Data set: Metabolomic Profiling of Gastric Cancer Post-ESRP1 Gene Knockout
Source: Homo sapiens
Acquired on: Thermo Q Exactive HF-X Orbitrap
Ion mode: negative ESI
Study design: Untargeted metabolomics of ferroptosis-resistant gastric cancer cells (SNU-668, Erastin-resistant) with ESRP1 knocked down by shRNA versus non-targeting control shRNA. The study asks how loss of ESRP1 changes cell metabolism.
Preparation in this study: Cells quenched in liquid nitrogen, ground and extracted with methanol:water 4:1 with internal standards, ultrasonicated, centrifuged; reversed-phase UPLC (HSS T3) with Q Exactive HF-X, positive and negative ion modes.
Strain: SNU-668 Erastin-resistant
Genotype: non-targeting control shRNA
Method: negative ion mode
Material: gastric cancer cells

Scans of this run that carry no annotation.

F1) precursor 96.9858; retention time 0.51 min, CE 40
**MAJOR** 78.9579

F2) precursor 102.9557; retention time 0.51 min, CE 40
**MAJOR** 72.0080 74.0235
**MINOR** 59.0129 72.9916 75.0076

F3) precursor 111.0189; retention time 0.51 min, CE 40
**MAJOR** 78.9583 111.0190
**MINOR** 57.0374

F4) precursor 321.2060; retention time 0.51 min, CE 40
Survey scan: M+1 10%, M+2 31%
**MAJOR** 78.9580 96.9686
**MINOR** 111.0189 138.9795 150.9794 211.0009 280.0233

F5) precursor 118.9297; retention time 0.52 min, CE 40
**MAJOR** 54.2947 61.9871 118.9259

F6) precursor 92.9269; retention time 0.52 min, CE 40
**MAJOR** 92.9269
**MINOR** 92.9492 93.0446

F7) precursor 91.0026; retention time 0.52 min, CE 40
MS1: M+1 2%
**MAJOR** 65.0134 70.3116 85.5268

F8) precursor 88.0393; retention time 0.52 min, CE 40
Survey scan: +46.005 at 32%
**MAJOR** 88.0391
**MINOR** 71.0127

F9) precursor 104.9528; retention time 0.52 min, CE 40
**MAJOR** 59.0126 72.9916 75.0072 97.9682

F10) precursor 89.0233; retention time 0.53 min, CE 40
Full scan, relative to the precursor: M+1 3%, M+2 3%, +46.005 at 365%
**MAJOR** 89.0233
**MINOR** 57.2853 71.0124 87.0075

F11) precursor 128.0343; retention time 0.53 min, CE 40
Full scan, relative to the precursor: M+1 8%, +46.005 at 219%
**MAJOR** 128.0343
**MINOR** 50.9163 58.0287 82.0282 88.0392

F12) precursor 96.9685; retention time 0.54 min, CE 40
**MAJOR** 78.9579 96.9688

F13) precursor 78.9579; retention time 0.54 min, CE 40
**MAJOR** 78.9579

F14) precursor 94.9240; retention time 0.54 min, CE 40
**MAJOR** 78.9579
**MINOR** 94.9239

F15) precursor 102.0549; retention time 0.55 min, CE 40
**MAJOR** 72.0080 74.0236 102.0550
**MINOR** 74.9611 86.0991

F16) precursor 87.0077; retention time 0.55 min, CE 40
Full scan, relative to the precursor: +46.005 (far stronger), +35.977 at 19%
**MAJOR** 71.0127 87.0077
**MINOR** 55.6483 59.0120 60.6972

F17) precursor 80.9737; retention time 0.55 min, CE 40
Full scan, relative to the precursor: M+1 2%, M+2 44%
**MAJOR** 56.8764

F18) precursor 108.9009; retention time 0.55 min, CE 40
**MAJOR** 78.9580 82.0287 108.9008
**MINOR** 57.9583

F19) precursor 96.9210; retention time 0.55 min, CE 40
**MAJOR** 78.9579

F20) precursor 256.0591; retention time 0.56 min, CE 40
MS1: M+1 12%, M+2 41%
**MAJOR** 78.9579 119.0334 136.9161
**MINOR** 59.0129 71.0126 77.0526 89.0226 92.9268 100.0383 101.0231 184.0025 196.0242 198.9089 220.0817 248.1051

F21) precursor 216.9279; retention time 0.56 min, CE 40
**MAJOR** 78.9580 96.9686
**MINOR** 168.0422 198.9173

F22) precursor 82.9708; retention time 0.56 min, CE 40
**MAJOR** 73.5205 76.1966

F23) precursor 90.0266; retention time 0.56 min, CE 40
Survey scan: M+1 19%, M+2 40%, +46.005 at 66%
**MAJOR** 90.0267
**MINOR** 65.0132 72.0163 88.0113

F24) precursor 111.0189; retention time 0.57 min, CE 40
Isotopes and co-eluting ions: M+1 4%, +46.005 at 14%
**MAJOR** 111.0189
**MINOR** 70.0285 78.9580

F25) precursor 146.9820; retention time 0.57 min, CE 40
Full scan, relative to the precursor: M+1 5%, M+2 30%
**MAJOR** 89.0232 103.0582
**MINOR** 90.0269 102.0551 129.0194 129.0350

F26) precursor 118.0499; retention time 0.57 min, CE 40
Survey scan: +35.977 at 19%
**MAJOR** 72.0077 74.0235 118.0501
**MINOR** 61.9873 100.9251

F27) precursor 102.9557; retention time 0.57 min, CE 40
**MAJOR** 72.0080 74.0236
**MINOR** 59.0123 72.9918 75.0068

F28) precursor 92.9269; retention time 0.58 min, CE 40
**MAJOR** 92.9269
**MINOR** 92.0253 92.9056 92.9504 92.9537 93.0443

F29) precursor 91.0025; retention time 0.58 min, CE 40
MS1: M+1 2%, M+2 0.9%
**MAJOR** 65.0133 70.9708

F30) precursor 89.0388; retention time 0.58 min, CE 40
**MAJOR** 71.0127 87.0076

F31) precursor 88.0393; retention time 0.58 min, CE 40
**MAJOR** 71.0127 88.0394
**MINOR** 72.9920

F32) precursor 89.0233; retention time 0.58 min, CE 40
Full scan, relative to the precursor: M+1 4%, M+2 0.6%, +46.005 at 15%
**MAJOR** 89.0233
**MINOR** 71.0127 87.0076

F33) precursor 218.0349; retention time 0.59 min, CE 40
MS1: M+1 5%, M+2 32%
**MAJOR** 78.9579 168.0422
**MINOR** 96.9686 128.0353 146.0448 169.0452

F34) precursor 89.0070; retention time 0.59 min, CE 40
**MAJOR** 71.0127 87.0076

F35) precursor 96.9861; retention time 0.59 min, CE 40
**MAJOR** 78.9579

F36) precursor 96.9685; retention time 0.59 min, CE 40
**MAJOR** 78.9579
**MINOR** 96.9687

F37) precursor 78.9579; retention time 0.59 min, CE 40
**MAJOR** 78.9579
**MINOR** 78.9367 78.9799

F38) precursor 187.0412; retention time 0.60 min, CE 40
**MAJOR** 78.9579 96.9685 115.0197 187.0412
**MINOR** 101.0708 128.0338 131.0452 151.0248

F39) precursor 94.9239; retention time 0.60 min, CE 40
**MAJOR** 78.9579

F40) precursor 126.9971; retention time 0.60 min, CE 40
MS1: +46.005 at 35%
**MAJOR** 82.0286 89.0238

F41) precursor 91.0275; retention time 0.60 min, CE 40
**MAJOR** 91.0276
**MINOR** 57.5609 65.0134 76.4329

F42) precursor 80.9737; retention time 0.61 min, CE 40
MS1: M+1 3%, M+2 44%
**MAJOR** 58.5289 60.3619 79.3464

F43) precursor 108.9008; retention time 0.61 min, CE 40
**MAJOR** 78.9576 82.0285 108.9004

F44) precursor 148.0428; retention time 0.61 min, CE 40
**MAJOR** 89.0233
**MINOR** 90.0265 126.0171

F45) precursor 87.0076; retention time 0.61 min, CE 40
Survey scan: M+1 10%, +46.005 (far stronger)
**MAJOR** 71.0127 87.0076
**MINOR** 72.9919

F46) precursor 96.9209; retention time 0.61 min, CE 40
**MAJOR** 78.9579

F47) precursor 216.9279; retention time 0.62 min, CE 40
**MAJOR** 78.9579 96.9690 198.9171
**MINOR** 168.0424

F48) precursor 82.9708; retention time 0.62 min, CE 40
**MAJOR** 55.2994 80.1490

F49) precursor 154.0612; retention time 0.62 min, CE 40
**MAJOR** 78.9579 96.9688
**MINOR** 111.0187 136.9168 154.0611

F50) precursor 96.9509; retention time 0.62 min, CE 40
**MAJOR** 78.9579

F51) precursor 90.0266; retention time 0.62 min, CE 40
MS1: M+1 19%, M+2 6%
**MAJOR** 90.0267
**MINOR** 72.0161 88.0110

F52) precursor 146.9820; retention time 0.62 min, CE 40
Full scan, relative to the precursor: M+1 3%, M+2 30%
**MAJOR** 89.0232
**MINOR** 102.0545 103.0581 144.9551

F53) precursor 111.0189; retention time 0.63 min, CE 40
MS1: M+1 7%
**MAJOR** 111.0189
**MINOR** 68.9950 78.9582 80.0769 105.0148

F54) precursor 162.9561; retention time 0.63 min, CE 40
**MAJOR** 89.0232
**MINOR** 96.9684 147.0440

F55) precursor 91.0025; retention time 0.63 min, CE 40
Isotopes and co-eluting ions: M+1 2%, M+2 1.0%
**MAJOR** 55.3552

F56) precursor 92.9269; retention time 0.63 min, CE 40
**MAJOR** 92.9268
**MINOR** 55.2644 78.0632

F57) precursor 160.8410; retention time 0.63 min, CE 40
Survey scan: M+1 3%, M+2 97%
**MAJOR** 160.8412
**MINOR** 74.0233 85.8987 89.0232 104.0343 129.8658 131.0458

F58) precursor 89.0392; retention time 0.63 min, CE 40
**MAJOR** 71.0127 87.0077

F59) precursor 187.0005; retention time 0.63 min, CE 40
**MAJOR** 78.9579 96.9685 115.0197
**MINOR** 148.9663 151.0251

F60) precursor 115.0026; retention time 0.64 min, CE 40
**MAJOR** 73.0282 99.9245
**MINOR** 70.0602 71.0125 74.0235 99.0070

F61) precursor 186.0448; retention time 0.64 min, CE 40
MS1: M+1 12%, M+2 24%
**MAJOR** 78.9578 96.9685 114.0234 115.0197 186.0450
**MINOR** 128.0342

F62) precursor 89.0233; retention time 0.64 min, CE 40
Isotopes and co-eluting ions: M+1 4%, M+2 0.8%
**MAJOR** 89.0233
**MINOR** 71.0127 87.0076

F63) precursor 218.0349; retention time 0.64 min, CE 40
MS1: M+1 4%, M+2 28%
**MAJOR** 78.9579 168.0422
**MINOR** 89.0234 129.8656 146.0439

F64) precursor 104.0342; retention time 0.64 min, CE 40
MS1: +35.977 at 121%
**MAJOR** 72.0075 74.0236 104.0336
**MINOR** 62.9342 75.0073

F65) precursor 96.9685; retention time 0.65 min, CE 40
**MAJOR** 78.9579
**MINOR** 96.9691

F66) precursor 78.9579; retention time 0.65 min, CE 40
**MAJOR** 78.9579
**MINOR** 78.9176 78.9365 78.9798

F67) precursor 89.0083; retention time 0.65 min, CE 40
**MAJOR** 71.0127 87.0077

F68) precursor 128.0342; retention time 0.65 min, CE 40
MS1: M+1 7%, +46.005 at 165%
**MAJOR** 88.0397 128.0343
**MINOR** 71.9674

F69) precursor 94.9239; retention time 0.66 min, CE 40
**MAJOR** 78.9579

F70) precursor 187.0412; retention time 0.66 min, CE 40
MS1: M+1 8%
**MAJOR** 96.9685 115.0196 187.0412
**MINOR** 78.9577

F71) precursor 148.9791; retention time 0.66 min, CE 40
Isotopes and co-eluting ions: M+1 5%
**MAJOR** 89.0232 108.0192
**MINOR** 126.0293 146.9509

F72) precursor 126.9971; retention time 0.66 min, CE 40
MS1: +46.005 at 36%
**MAJOR** 60.3474 98.6991

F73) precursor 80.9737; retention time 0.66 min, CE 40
**MAJOR** 53.0441 65.9199

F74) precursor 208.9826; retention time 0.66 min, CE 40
**MAJOR** 78.9579 89.0232 96.9692
**MINOR** 92.9266 131.0809 151.0252 174.0884 208.9844
